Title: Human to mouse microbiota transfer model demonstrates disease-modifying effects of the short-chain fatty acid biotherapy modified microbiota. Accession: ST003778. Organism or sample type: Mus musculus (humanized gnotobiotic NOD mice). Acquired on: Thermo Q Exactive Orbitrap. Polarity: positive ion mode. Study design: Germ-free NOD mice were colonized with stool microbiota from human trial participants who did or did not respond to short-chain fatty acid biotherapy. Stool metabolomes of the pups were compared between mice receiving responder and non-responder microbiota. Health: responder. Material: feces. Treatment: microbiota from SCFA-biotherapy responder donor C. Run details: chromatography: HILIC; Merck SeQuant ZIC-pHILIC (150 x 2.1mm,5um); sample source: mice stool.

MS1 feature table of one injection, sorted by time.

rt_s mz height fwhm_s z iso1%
458 462.2646 1.1e6 6 - -
458 298.1643 1.1e6 10 - -
458 456.2141 1.0e6 8 - -
458 380.1711 1.0e6 10 - -
459 443.1614 5.4e6 5 - -
459 323.1597 4.4e6 12 - -
459 325.1383 4.1e6 30 - -
459 218.1392 3.7e6 10 - -
459 254.1390 3.5e6 9 - -
459 329.1140 3.5e6 8 - -
459 429.1452 3.3e6 6 - -
459 355.1865 3.2e6 12 - -
459 477.1463 3.1e6 5 - -
459 354.1543 3.1e6 8 - -
459 339.1541 2.9e6 150 - -
459 335.1603 2.9e6 20 - -
459 347.1600 2.8e6 8 - -
459 140.0709 2.8e6 12 - -
459 306.1487 2.8e6 8 - -
459 243.0982 2.7e6 10 - -
459 264.1234 2.7e6 8 - -
459 541.2666 2.7e6 7 - -
459 184.1085 2.5e6 7 - -
459 301.1192 2.4e6 10 - -
459 444.2138 2.2e6 6 - -
459 333.1450 2.2e6 9 - -
459 312.1586 2.1e6 6 - -
459 367.1503 2.1e6 16 - -
459 332.1705 2.1e6 20 - -
459 320.1133 2.0e6 18 - -
459 200.1398 1.8e6 8 - -
459 365.1713 1.8e6 11 - -
459 351.1914 1.7e6 7 - -
459 260.2590 1.6e6 14 - -
459 249.1239 1.6e6 8 - -
459 388.1600 1.6e6 34 - -
459 258.0794 1.5e6 22 - -
459 368.1128 1.3e6 9 - -
459 247.1082 1.2e6 10 - -
460 327.1540 5.4e6 10 - -
